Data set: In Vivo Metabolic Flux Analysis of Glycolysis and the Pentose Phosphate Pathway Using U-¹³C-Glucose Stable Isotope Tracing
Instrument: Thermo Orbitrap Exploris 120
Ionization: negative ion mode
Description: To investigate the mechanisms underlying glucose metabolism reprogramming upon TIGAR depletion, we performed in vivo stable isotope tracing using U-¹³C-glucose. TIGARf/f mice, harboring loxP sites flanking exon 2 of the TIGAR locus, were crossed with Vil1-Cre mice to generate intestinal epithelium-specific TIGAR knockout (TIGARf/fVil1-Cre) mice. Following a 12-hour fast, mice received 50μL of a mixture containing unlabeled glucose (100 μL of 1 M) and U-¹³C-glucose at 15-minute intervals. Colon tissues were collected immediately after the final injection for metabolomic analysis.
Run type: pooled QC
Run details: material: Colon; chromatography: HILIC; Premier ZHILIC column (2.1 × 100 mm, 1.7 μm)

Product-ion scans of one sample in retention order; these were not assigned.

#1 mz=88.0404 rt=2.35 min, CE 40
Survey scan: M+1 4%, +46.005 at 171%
59.0139 / 64; 63.1502 / 48; 88.0404 / 999

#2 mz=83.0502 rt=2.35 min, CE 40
55.0190 / 999; 83.0504 / 563

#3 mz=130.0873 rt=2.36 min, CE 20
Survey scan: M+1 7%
84.0821 / 6; 130.0874 / 999

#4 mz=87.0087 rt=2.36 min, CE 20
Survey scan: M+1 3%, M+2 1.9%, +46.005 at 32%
56.3387 / 42; 62.2122 / 42; 77.8354 / 50; 87.0090 / 999

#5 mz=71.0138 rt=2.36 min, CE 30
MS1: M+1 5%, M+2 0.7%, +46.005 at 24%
56.5080 / 18; 71.0138 / 999

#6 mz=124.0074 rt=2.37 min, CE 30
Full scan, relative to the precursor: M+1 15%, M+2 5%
53.9871 / 28; 79.9574 / 253; 124.0073 / 999

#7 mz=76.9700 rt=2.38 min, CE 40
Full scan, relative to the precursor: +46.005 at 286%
59.8855 / 65; 76.9701 / 999

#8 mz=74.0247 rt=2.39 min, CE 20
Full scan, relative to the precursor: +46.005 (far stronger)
74.0247 / 999

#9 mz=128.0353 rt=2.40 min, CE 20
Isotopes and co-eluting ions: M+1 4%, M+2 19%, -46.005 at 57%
57.0350 / 90; 128.0348 / 999

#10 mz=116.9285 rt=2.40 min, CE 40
66.0098 / 105; 74.0251 / 41; 90.0096 / 320; 100.9260 / 999

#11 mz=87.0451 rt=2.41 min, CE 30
85.7969 / 51; 87.0036 / 999; 87.0091 / 349; 87.0453 / 179

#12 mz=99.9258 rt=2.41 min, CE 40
57.1338 / 43; 58.9207 / 46; 67.0915 / 49; 99.9258 / 999
